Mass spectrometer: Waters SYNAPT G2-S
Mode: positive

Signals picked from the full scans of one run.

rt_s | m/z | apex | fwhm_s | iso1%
258 | 240.102 | 8.3e2 | 5 | -
258 | 423.141 | 7.1e2 | 5 | -
260 | 407.167 | 5.2e3 | 6 | 20
260 | 191.143 | 4.5e3 | 6 | 14
260 | 351.017 | 2.2e3 | 31 | 17
260 | 209.154 | 1.5e3 | 6 | -
260 | 367.175 | 1.3e3 | 6 | -
260 | 301.071 | 8.6e2 | 7 | -
260 | 385.185 | 7.5e2 | 11 | -
260 | 109.066 | 7.4e2 | 6 | -
260 | 313.068 | 6.8e2 | 7 | -
260 | 131.086 | 6.6e2 | 6 | -
260 | 164.039 | 3.9e2 | 13 | -
260 | 307.111 | 3.8e2 | 4 | -
260 | 429.995 | 3.7e2 | 9 | -
260 | 429.150 | 3.6e2 | 5 | -
261 | 372.238 | 2.0e3 | 10 | 29
261 | 237.146 | 1.8e3 | 7 | 18
261 | 231.137 | 6.3e2 | 3 | -
261 | 104.009 | 6.0e2 | 9 | -
261 | 391.193 | 5.1e2 | 6 | -
261 | 423.131 | 5.0e2 | 6 | -
261 | 476.191 | 4.0e2 | 5 | -
261 | 429.989 | 3.6e2 | 14 | -
262 | 415.194 | 4.7e2 | 8 | -
262 | 293.136 | 4.3e2 | 10 | -
262 | 163.112 | 3.8e2 | 9 | -
263 | 272.063 | 8.7e2 | 20 | -
263 | 167.107 | 4.6e2 | 4 | -
264 | 170.060 | 9.8e2 | 5 | -
264 | 299.128 | 8.0e2 | 6 | -
264 | 281.117 | 7.4e2 | 5 | -
264 | 207.101 | 5.6e2 | 10 | -
264 | 250.144 | 4.0e2 | 6 | -
264 | 359.034 | 4.0e2 | 21 | -
265 | 275.092 | 6.4e3 | 5 | 18
265 | 451.124 | 2.3e3 | 5 | 21
265 | 379.136 | 1.8e3 | 4 | -
265 | 268.154 | 8.6e2 | 8 | -
265 | 473.105 | 7.4e2 | 4 | -
265 | 257.081 | 6.1e2 | 7 | -
265 | 163.076 | 5.5e2 | 6 | -
265 | 151.112 | 5.5e2 | 6 | -
265 | 195.101 | 4.9e2 | 7 | -
265 | 295.116 | 4.1e2 | 5 | -
266 | 475.084 | 1.6e3 | 4 | -
266 | 149.060 | 1.1e3 | 5 | -
266 | 497.066 | 9.3e2 | 7 | -
266 | 259.096 | 7.8e2 | 6 | -
266 | 394.224 | 6.0e2 | 4 | -
266 | 321.037 | 4.2e2 | 4 | -
266 | 121.065 | 4.1e2 | 7 | -
268 | 183.102 | 4.2e2 | 7 | -
268 | 221.154 | 3.8e2 | 9 | -
269 | 208.981 | 5.4e2 | 44 | -
269 | 354.191 | 4.5e2 | 5 | -
270 | 285.101 | 1.0e3 | 8 | -
270 | 458.201 | 7.8e2 | 5 | -
270 | 188.107 | 7.5e2 | 6 | -
270 | 216.103 | 4.4e2 | 5 | -
270 | 311.196 | 3.9e2 | 5 | -
271 | 412.142 | 5.5e3 | 6 | 20
271 | 325.212 | 3.8e3 | 4 | 16
271 | 277.047 | 2.7e3 | 4 | 15
271 | 271.076 | 1.7e3 | 4 | -
271 | 239.059 | 1.5e3 | 5 | -
271 | 285.103 | 1.1e3 | 6 | -
271 | 236.110 | 7.6e2 | 4 | -
271 | 265.143 | 7.3e2 | 10 | -
271 | 165.091 | 6.3e2 | 5 | -
271 | 223.094 | 5.3e2 | 5 | -
271 | 243.081 | 5.1e2 | 7 | -
271 | 173.084 | 5.1e2 | 5 | -
271 | 247.133 | 5.0e2 | 8 | -
271 | 299.090 | 4.7e2 | 6 | -
272 | 390.121 | 1.7e3 | 5 | -
272 | 364.139 | 1.5e3 | 8 | 36
272 | 197.064 | 8.2e2 | 4 | -
272 | 396.111 | 7.8e2 | 4 | -
272 | 395.077 | 6.1e2 | 9 | -
272 | 281.118 | 3.9e2 | 10 | -
272 | 287.053 | 3.6e2 | 8 | -
273 | 257.081 | 3.8e3 | 5 | -
273 | 267.156 | 6.8e2 | 4 | -
275 | 353.066 | 9.0e2 | 6 | -
275 | 345.189 | 4.4e2 | 8 | -
276 | 204.951 | 9.2e2 | 57 | -
276 | 194.966 | 5.0e2 | 10 | -
276 | 234.986 | 4.0e2 | 9 | -
276 | 232.990 | 3.6e2 | 10 | -
277 | 344.153 | 1.0e3 | 9 | -
278 | 406.186 | 2.6e3 | 5 | 26
278 | 226.144 | 1.4e3 | 4 | -
278 | 362.164 | 8.4e2 | 9 | -
278 | 275.091 | 6.6e2 | 6 | -
278 | 266.137 | 5.6e2 | 9 | -
278 | 363.136 | 5.5e2 | 5 | -
278 | 194.118 | 4.7e2 | 9 | -
278 | 379.167 | 4.4e2 | 4 | -
278 | 221.080 | 4.2e2 | 4 | -
278 | 384.144 | 4.2e2 | 10 | 38
279 | 390.154 | 5.7e2 | 5 | -
279 | 207.988 | 4.7e2 | 11 | -
280 | 150.091 | 1.4e3 | 5 | -
280 | 447.090 | 6.9e2 | 5 | 21
280 | 168.102 | 6.4e2 | 4 | -
280 | 581.668 | 5.0e2 | 4 | 169
281 | 285.076 | 1.8e3 | 5 | 21
281 | 131.004 | 1.2e3 | 113 | -
281 | 218.977 | 4.4e2 | 46 | -
282 | 102.013 | 4.0e3 | 124 | -
282 | 232.181 | 1.4e3 | 5 | -
282 | 253.178 | 8.0e2 | 7 | -
282 | 467.095 | 7.8e2 | 5 | -
282 | 214.917 | 4.1e2 | 12 | -
283 | 269.080 | 6.8e3 | 5 | 17
283 | 237.148 | 4.6e2 | 8 | -
283 | 175.148 | 4.6e2 | 8 | -
284 | 200.128 | 1.3e3 | 11 | -
284 | 275.091 | 6.6e2 | 5 | -
284 | 193.158 | 5.9e2 | 4 | -
284 | 451.121 | 5.3e2 | 7 | -
286 | 192.048 | 9.9e2 | 5 | -
286 | 399.162 | 5.7e2 | 4 | -
286 | 451.124 | 4.9e2 | 8 | -
287 | 163.041 | 8.0e2 | 36 | -
287 | 415.128 | 4.3e2 | 5 | -
288 | 260.075 | 4.1e2 | 5 | -
289 | 239.059 | 1.9e3 | 6 | -
289 | 271.076 | 1.8e3 | 4 | -
289 | 285.103 | 1.2e3 | 9 | -
289 | 345.134 | 7.1e2 | 6 | -
289 | 243.081 | 6.7e2 | 6 | -
289 | 299.092 | 6.1e2 | 4 | -
289 | 225.069 | 5.4e2 | 6 | -
289 | 275.134 | 3.6e2 | 4 | -
290 | 253.155 | 3.2e3 | 6 | -
290 | 327.123 | 1.7e3 | 6 | 19
290 | 249.145 | 7.9e2 | 6 | -
290 | 223.094 | 4.9e2 | 5 | -
290 | 125.097 | 3.9e2 | 6 | -
290 | 284.120 | 3.8e2 | 7 | -
290 | 217.105 | 3.7e2 | 39 | -
291 | 222.961 | 6.8e2 | 23 | -
292 | 149.060 | 1.7e3 | 6 | -
292 | 267.156 | 1.4e3 | 6 | -
292 | 166.959 | 1.1e3 | 86 | -
293 | 138.964 | 6.8e2 | 47 | -
293 | 179.990 | 5.2e2 | 32 | -
293 | 233.079 | 3.8e2 | 6 | -
294 | 237.149 | 7.0e2 | 8 | -
294 | 190.945 | 6.9e2 | 34 | -
294 | 482.165 | 5.7e2 | 4 | -
295 | 289.106 | 3.6e2 | 8 | -
296 | 475.123 | 9.7e2 | 5 | -
296 | 207.985 | 6.8e2 | 28 | -
296 | 180.986 | 6.4e2 | 14 | -
298 | 374.253 | 6.3e3 | 5 | 20
298 | 299.091 | 8.7e2 | 5 | -
298 | 309.132 | 4.7e2 | 7 | -
298 | 333.133 | 4.1e2 | 4 | -
299 | 158.003 | 1.8e3 | 123 | -
299 | 417.155 | 1.1e3 | 5 | -
299 | 194.954 | 8.7e2 | 31 | -
299 | 121.019 | 8.3e2 | 44 | -
299 | 149.014 | 5.9e2 | 46 | -
299 | 194.968 | 5.1e2 | 7 | -
299 | 228.159 | 4.2e2 | 4 | -
299 | 233.118 | 4.2e2 | 9 | -
300 | 297.141 | 3.8e2 | 5 | -
301 | 164.107 | 1.2e3 | 5 | -
301 | 125.987 | 6.9e2 | 63 | -
301 | 232.095 | 5.5e2 | 5 | -
301 | 410.181 | 5.0e2 | 6 | -
301 | 556.137 | 3.8e2 | 10 | 40
302 | 103.009 | 2.0e3 | 113 | -
302 | 150.091 | 1.0e3 | 4 | -
302 | 153.055 | 9.3e2 | 5 | -
302 | 194.118 | 8.1e2 | 6 | -
302 | 130.066 | 5.2e2 | 6 | -
302 | 463.183 | 4.4e2 | 4 | -
302 | 441.200 | 3.9e2 | 4 | -
303 | 440.249 | 1.4e3 | 5 | 24
303 | 411.161 | 1.3e3 | 4 | -
303 | 209.117 | 1.3e3 | 6 | 18
303 | 251.162 | 9.4e2 | 9 | 19
303 | 106.992 | 9.1e2 | 75 | -
303 | 113.964 | 9.1e2 | 145 | -
303 | 473.230 | 6.1e2 | 5 | -
303 | 104.009 | 5.5e2 | 12 | -
303 | 191.106 | 5.1e2 | 5 | -
303 | 107.050 | 4.5e2 | 5 | -
303 | 379.169 | 4.2e2 | 6 | -
304 | 116.976 | 2.6e3 | 149 | -
304 | 200.128 | 2.6e3 | 5 | -
304 | 445.204 | 1.0e3 | 6 | -
304 | 230.119 | 5.1e2 | 6 | -
304 | 125.096 | 4.0e2 | 7 | -
305 | 137.988 | 6.7e2 | 84 | -
305 | 241.018 | 4.2e2 | 10 | -
